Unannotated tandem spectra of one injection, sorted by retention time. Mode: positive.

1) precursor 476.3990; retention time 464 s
# large, 15-100%
309.2799,310.2784,474.3274
# small, 0-15%
121.1012,194.1311,283.2668,474.8228,473.3789,311.2868,98.9838,161.1333,419.2297,227.2006,473.3197,244.1637,122.1032,165.1502,208.0047,199.1669,283.2200,474.3849,137.0447

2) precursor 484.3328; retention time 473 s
# large, 15-100%
311.2941,312.2966
# small, 0-15%
227.1985,177.1145,85.1007,81.0721,377.2152,89.0607,144.0835,482.3692,133.0820,267.2642,151.1499,178.1201,171.1354,210.1230,248.2455,343.7122

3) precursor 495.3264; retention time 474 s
# large, 15-100%
311.2942,495.3228,312.2985,133.0854,89.0587
# small, 0-15%
177.1124,267.2703,221.1377,155.0968,87.0440,313.3006

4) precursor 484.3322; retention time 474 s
# large, 15-100%
311.2943,312.2969
# small, 0-15%
89.0589,133.0841,117.0951,85.0995,177.1084,123.1144,482.4037

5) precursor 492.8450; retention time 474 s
# large, 15-100%
311.2947,89.0581,312.2961,133.0855
# small, 0-15%
177.1111,267.2725,221.1392,102.0682,87.0422

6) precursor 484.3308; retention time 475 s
# large, 15-100%
311.2954,312.2990
# small, 0-15%
188.1034,133.0833,89.0588,85.0999,482.4020,267.2705,311.2530,221.1383,227.2076,481.3498

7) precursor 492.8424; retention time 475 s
# large, 15-100%
311.2955,312.2999
# small, 0-15%
177.1135,89.0594,133.0874,297.2771,95.0836,81.0690,313.3030,267.2621,221.1308,309.1915,188.1019,255.2306,265.1664,351.6910

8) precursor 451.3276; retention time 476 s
# large, 15-100%
311.2948,177.1120,133.0857,312.2941
# small, 0-15%
221.1409,171.1340,89.0588,112.1238,98.9831,227.1976,155.0083,183.1717,449.1912,175.0943,161.1182,155.1504,283.1826,199.1266,267.2714,97.0983,90.0628,131.0712

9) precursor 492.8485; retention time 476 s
# large, 15-100%
311.2958,133.0851,89.0584,177.1146
# small, 0-15%
312.2977,221.1365,134.0872,188.1045,199.1248,155.0998,297.2629,309.1890,219.1209

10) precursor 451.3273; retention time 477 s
# large, 15-100%
311.2952,133.0839,89.0582,312.3020,177.1134
# small, 0-15%
98.9853,448.7902,95.0864,172.1411,267.2705,228.2039,227.2036,171.1395,178.1174,285.7708,151.1489,183.1721,338.2223,312.2142,449.3080,318.2024,83.0866

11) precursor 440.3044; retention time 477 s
# large, 15-100%
311.2917,124.1213,312.2944,172.1452,161.8798,221.1230,151.1447,227.1999,267.2683,425.2021,96.0897,99.1150,403.1725,89.0581,311.2002,333.1841
# small, 0-15%
81.0706,133.0801,438.1981,134.0908,312.3332

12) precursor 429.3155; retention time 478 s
# large, 15-100%
311.2943,89.0594,133.0870,312.2992
# small, 0-15%
227.2056,177.1134,265.1629,77.0742,419.2863,427.2890,179.1255,250.7651,84.0909,123.1158,224.1497,137.1304,312.2671,185.1175,309.2076,117.0531,199.1177,353.1992

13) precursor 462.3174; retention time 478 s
# large, 15-100%
311.2976,312.2987,97.0997,283.2646,133.0825,267.2631
# small, 0-15%
113.1365,283.2380,123.1355,401.3583,359.2780,419.2278,89.0616,114.1345,283.0265,155.0142,95.0868,119.0840,163.1077,207.0409,169.1052,213.1471

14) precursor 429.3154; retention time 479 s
# large, 15-100%
311.2941,133.0850,312.2969,89.0609
# small, 0-15%
177.1079,90.0656,267.0769,267.2750,427.3077,88.0466,193.1467,87.0467,207.0930,267.2245,83.0844,81.0689,97.1002,313.2942,109.0983,174.0695,89.0415,221.1435

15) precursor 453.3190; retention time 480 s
# large, 15-100%
453.3210,311.2916
# small, 0-15%
98.9823,89.0639,313.3069,133.0883,451.7923,248.1012,86.0954,359.1551,368.0536,385.3124

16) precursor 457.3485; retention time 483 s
# large, 15-100%
311.2923,457.3517,95.0868
# small, 0-15%
312.3009,175.0978,454.2579,413.2996,455.3303,388.7381,454.3249,438.3676,283.2700,455.3636,311.2433,97.1004,304.3042,454.4387,223.1151

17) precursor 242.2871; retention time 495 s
# large, 15-100%
242.2844,85.1015
# small, 0-15%
226.0566,99.1130

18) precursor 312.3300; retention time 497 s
# large, 15-100%
312.3266
# small, 0-15%
270.2805,268.3016,187.1694,279.2275,172.8658,236.2599,196.1741,310.3134,229.2393,270.3152,95.0117,271.7698

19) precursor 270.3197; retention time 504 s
# large, 15-100%
238.1619,149.1268,254.2188

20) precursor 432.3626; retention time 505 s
# large, 15-100%
98.9841,191.1054,432.3623,193.0840,414.3439,164.0878,192.1079,194.9940
# small, 0-15%
179.0042,180.9885,151.0752,197.0138,213.0056,267.1707,152.0853,110.1067,190.0987,325.3109,264.9894,207.1053,291.1976,189.0978

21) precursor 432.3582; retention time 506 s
# large, 15-100%
98.9833,432.3614,191.1047,167.0712,164.0840,189.0893,135.0829
# small, 0-15%
430.4022,415.3420,203.1077,190.0997,151.0772,430.2043,281.1052,191.0673,192.1091,120.0876,127.1143,311.3095,231.1503,309.0575,148.0520

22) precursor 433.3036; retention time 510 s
# large, 15-100%
98.9835
# small, 0-15%
431.3458,433.2990,194.9943,153.1272,431.1996,149.0929,175.1089,221.0907,397.3586,402.4399,206.1250,357.2280,279.1720,386.3583

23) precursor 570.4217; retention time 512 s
# large, 15-100%
117.0915,173.1557,115.1126,568.4151,81.0334,189.1504,87.0437,214.1556,280.2664,568.4852,511.3984,214.1355,227.1992,189.0894,234.1828,275.1100,314.2934,567.5013,317.3292,321.2931,174.1659,233.1781

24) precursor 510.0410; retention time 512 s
# large, 15-100%
108.0857,117.0905,256.2610,491.4317,339.2861,124.0794,175.1295,177.1110,123.1208,288.2161,107.0884,105.0666,233.1747,161.0818,147.1034,291.1994,370.2584,508.4240,89.0547,284.3038,326.3326,501.9023

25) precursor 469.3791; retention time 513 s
# large, 15-100%
469.3842
# small, 0-15%
466.5315,467.3035,467.3427,95.0897,87.0425,467.5395,183.1156,335.2385,229.1221,297.2595,338.1144,466.7619,249.0678,289.1474,363.9550,467.2644,466.4948,242.2873,462.4240,249.3057,347.2221

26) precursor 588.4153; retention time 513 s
# large, 15-100%
585.4335,227.2006,586.4368
# small, 0-15%
558.0161,115.1102,133.0834,221.1395,228.2023,137.1062,327.3363,193.1158,173.1523,227.1029,284.2718,204.1575,345.3596,435.3890,577.7094,565.3781,222.1434,570.7544,206.0707

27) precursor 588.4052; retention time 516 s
# large, 15-100%
227.2003,585.4354
# small, 0-15%
228.2027,133.0826,585.9055,586.4348,87.0468,99.0796,558.0267,183.1730,586.4031,227.0909,175.1314,586.0530,352.2583,120.0821,307.2469,492.3860,203.1770,366.2636,81.0326,255.2361

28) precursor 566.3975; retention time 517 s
# large, 15-100%
227.1995,310.3114,311.2945,563.8911
# small, 0-15%
299.3058,89.0585,228.2036,133.0848,211.2139,564.5245,157.1210,563.3732,199.1326,564.4727,283.2849,117.0925,228.0605,399.0308,455.5078,174.1244,404.3002,408.3192

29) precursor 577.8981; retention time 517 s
# large, 15-100%
227.1979,339.3268,510.3138
# small, 0-15%
575.3747,352.2527,559.4762,334.2694,340.3221,124.0035,574.3751,391.3434,463.2472,575.4174,576.3721,227.1241,308.2109,571.4149,296.2349,334.2388,133.0857,177.1206,346.7698

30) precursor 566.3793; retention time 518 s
# large, 15-100%
566.3726,227.1990
# small, 0-15%
228.2024,282.2826,133.0854,310.3097,563.3785,89.0554,255.2347,359.2775,117.0867,199.1805,311.2944,280.2623,281.2964,184.0730,563.2977,189.0850,214.1541,435.3746,298.2796,551.7905

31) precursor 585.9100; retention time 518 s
# large, 15-100%
227.2023,228.2081,175.1276,582.8937
# small, 0-15%
301.6962,405.3850,87.0420,352.2684,227.1596,363.3681,569.4517,96.0903,133.0845,185.8534,321.2471,414.4043,478.3558,242.0541,97.0991,124.0810,81.0697,171.1407

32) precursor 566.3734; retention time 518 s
# large, 15-100%
227.1996,566.3708,228.2012,310.3101
# small, 0-15%
309.3297,311.3054,283.2660,530.2943,282.2738,171.1352,255.2347,99.1376,563.3746,109.1034,300.3059,375.7491,227.1425,299.3048,312.3005,228.1657,359.2753,179.9885

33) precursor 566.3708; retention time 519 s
# large, 15-100%
566.3718,227.2001,282.2810
# small, 0-15%
199.1702,89.0609,283.2778,228.2097,311.2935,310.3138,133.0846,563.3761,563.8864,505.3457,310.2748,173.1617,563.3355,518.3707,299.3018,522.3919,109.1038,564.3893,564.5386

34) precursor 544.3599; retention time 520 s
# large, 15-100%
544.3616,227.2016
# small, 0-15%
228.2034,87.0426,175.1376,542.4116,199.1682,115.1143,255.2312,441.2765,117.0894,541.4379,157.1050,285.2535,251.1862,269.2387,542.5148,227.2476,541.3965,286.2482,368.1203,448.4493

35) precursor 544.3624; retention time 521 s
# large, 15-100%
544.3604,227.1999
# small, 0-15%
228.2060,117.0910,87.0406,256.2354,459.3630,283.2670,541.8637,356.1616,542.3834,85.0657,300.2533,178.1152,227.0399,352.2306,171.1360,298.2846,227.1553,229.9601,403.3020,473.1813

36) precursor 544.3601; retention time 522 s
# large, 15-100%
544.3611,227.2003
# small, 0-15%
541.4160,542.5459,190.9052,228.1960,526.5272,167.1484,256.2433,109.0998,541.8822,289.0110,393.1018,224.9931,256.2695,507.5147,525.5912,121.0559,121.0955,186.0806,372.2411,542.4426

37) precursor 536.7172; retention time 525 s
# large, 15-100%
282.2790,281.2913,117.0923,175.1302,299.3089,273.1902
# small, 0-15%
283.2807,491.2507,534.3499,533.3773,233.1701,534.5591,186.1297,302.2245,313.2973,176.7885,311.2919,81.0318,204.1206,81.0686,255.2306,277.2134

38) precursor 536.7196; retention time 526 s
# large, 15-100%
282.2802,117.0883,283.2780,298.2701,299.3083
# small, 0-15%
87.0424,255.2316,198.9109,227.1924,186.1240,281.2960,137.1078,311.2924,473.2043,533.3906,294.2924,261.1709,309.2725,101.0940,207.0275,215.1589,263.0132

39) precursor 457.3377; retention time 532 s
# large, 15-100%
457.3398
# small, 0-15%
455.3356,233.2269,270.2403,141.1474,161.1324,188.0410,279.2115,355.0407,175.0143,289.1586

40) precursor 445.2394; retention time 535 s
# large, 15-100%
445.2403,443.3340,443.2944
# small, 0-15%
439.1109,227.1864,177.1121,83.0844,208.1709,326.3055,163.1433,205.0823,223.2118,231.0063,125.1360,307.1153,385.2470,262.0976,173.0937,428.3475,443.0306,399.2274

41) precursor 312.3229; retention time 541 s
# large, 15-100%
133.1026,310.1235,310.3071,285.1245,147.1125,100.9886,252.0038,222.2343

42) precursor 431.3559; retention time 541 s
# large, 15-100%
98.9837,431.3537
# small, 0-15%
429.2894,429.3694,137.0608,159.0818,165.0393,179.0743,259.2129,428.4156

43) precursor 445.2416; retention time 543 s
# large, 15-100%
445.2367,443.3425,443.2975
# small, 0-15%
399.2432,427.3711,430.0913,180.9608,205.1609,346.3055,431.0796,341.1939,357.1953,234.0393

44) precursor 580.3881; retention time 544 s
# large, 15-100%
580.3933,227.1988,282.2764,255.2301
# small, 0-15%
263.2336,561.4493,148.1194,578.3915,244.1790,577.3793,81.0320,380.2355,117.0890,279.1990,323.7150,124.0811,186.1199,281.2703,544.4899,81.0706,521.2614,179.1023

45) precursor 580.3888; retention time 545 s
# large, 15-100%
580.3864,255.2320,227.1994,282.2766
# small, 0-15%
81.0284,228.2055,578.4135,117.0899,322.2013,280.2652,301.2024,175.1417,578.5269,389.2767,177.1179,211.2067,247.8245,186.1224,563.3884,233.2313,260.0768,308.2968

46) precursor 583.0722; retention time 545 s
# large, 15-100%
580.8934,580.3846,581.3930
# small, 0-15%
255.2318,81.0327,117.0905,227.1825,324.2896,581.4597,156.0927,539.2902,247.1753,297.2647,264.2290,251.1813,425.7788,466.2959,535.5308,580.4812,565.3802,333.8825,516.9013

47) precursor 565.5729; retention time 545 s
# large, 15-100%
565.5669,310.3097,282.2786,299.3067,327.3370
# small, 0-15%
281.2957,309.3264,311.3147,283.2812,328.3416,300.3063,117.0894,175.1316

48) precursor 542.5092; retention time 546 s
# large, 15-100%
542.5170,524.4981,270.2850,540.5355,271.2849,525.5018,256.2659,539.4329,288.2925
# small, 0-15%
523.4784,283.2758,240.2682,507.3873,425.3375,522.5085,253.2730,111.1124,149.1286,190.0970,467.4164,195.1559,311.2782

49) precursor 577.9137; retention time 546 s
# large, 15-100%
575.4049,117.0906,575.3597,227.2077,255.2345,157.1021,215.1419,273.1826,291.2152,175.1287,186.1223,574.9208,302.2078,538.0394,543.3661,233.1781,389.2433,118.0936,340.2678,487.3123,563.3794,310.3114

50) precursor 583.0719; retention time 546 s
# large, 15-100%
580.8932,580.3894,581.3859,558.0149,248.1678
# small, 0-15%
175.1324,296.2566,581.2956,117.0907,87.0560,215.1440,302.2131,255.1542,299.2979,580.2471,488.3287,581.2275,99.0783,128.1379,206.9718,244.1655,567.4016

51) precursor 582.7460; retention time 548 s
# large, 15-100%
580.3961,580.8890,438.2843,324.2915,579.5809
# small, 0-15%
580.2571,244.1654,286.8632,280.2683,282.2856,379.2234,148.0899,81.0268,108.0841,141.0673,175.1269,525.8678,580.8345,101.0584,101.0935,558.0236,215.1553

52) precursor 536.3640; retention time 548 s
# large, 15-100%
282.2814,198.9080,299.3045,255.2270,281.2948,536.3569,283.2645
# small, 0-15%
98.9830,109.1070,101.0715,130.0899,183.2082,283.3037,399.1708,518.5096,533.4883,221.2075,266.9926,133.0922,256.2686,137.1294,231.1177

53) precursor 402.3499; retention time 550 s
# large, 15-100%
402.3501,137.0583,177.0920
# small, 0-15%
163.0753,138.0624,400.3051,150.0954,142.0290,250.1923,399.3162,152.0814,133.0800,205.0843,387.3265,116.0796,205.1251,400.3759,121.1011,195.1189,297.1590,124.0508,136.0535

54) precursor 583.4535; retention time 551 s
# large, 15-100%
581.4383,583.4534,117.0914
# small, 0-15%
581.3689,175.1393,558.0114,559.3618,248.1697,466.8043,580.8821,149.1360,286.2115,580.2416,581.5166,99.0838,297.2635,298.2616,313.1988,314.3036,581.2682,357.1656,295.2778

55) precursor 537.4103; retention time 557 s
# large, 15-100%
282.2786,537.4148,299.3113,281.3112
# small, 0-15%
87.0424,300.3134,534.5721,363.1674,367.1066,175.1407,198.9124,499.2625,522.4738,283.2757,250.2533,439.2757,198.2174,477.2966,268.2626,251.2342,298.2376,309.1057

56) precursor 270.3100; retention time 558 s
# large, 15-100%
85.1019,195.1426,101.0687,149.0557

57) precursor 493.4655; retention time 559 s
# large, 15-100%
98.9829,264.2635,236.2373,123.1184,267.1678,435.3637
# small, 0-15%
475.4572,83.0863,95.0828,101.0946,491.3018,80.9746,195.1136,361.3869,457.4359,97.0995,103.0361,491.2441,174.0266,436.3702,188.0003,212.2302

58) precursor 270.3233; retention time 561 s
# large, 15-100%
270.3192
# small, 0-15%
79.9239,85.1028,233.1889,178.0024

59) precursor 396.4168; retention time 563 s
# large, 15-100%
396.4192
# small, 0-15%
172.1722,394.2466,105.0687,394.2128,379.2666,228.2297,89.0534,200.2019

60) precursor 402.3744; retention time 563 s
# large, 15-100%
402.3760
# small, 0-15%
161.1410,173.1397,384.3602,162.1292,205.1861,126.0908,212.0019,133.0972,175.1473,147.1144,369.3157,111.1171,109.1014,366.1168,149.1299,242.2855,136.1231,165.1609,95.0840,107.0845,189.1627

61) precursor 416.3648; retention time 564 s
# large, 15-100%
416.3661,151.0742,191.1057,150.0699,152.0811
# small, 0-15%
177.0921,137.0577,205.1227,205.0981,178.0992,414.2939,144.0939,279.2603,122.0587,221.1460,153.1062,219.1350,228.0768,283.2462,414.3520,132.0976,123.1074

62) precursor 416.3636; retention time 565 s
# large, 15-100%
416.3630,151.0750,191.1089,150.0668
# small, 0-15%
119.0853,173.0973,149.0960,122.0721,152.0616,177.0902,189.0900,123.0820,135.0810,152.0821,205.1220

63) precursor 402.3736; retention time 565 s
# large, 15-100%
402.3777
# small, 0-15%
400.2581,175.1308,109.0971,400.2901,163.1407,176.1492,227.0921,268.0837,205.1832,365.3024,241.1887,383.2786,389.3240,290.2485,400.2148,191.9038

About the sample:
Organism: Homo sapiens
Instrument: maXis impact HD
This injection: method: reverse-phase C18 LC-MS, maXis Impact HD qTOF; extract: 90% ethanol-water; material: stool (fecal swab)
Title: American Gut Phase 1 - Metabolomics
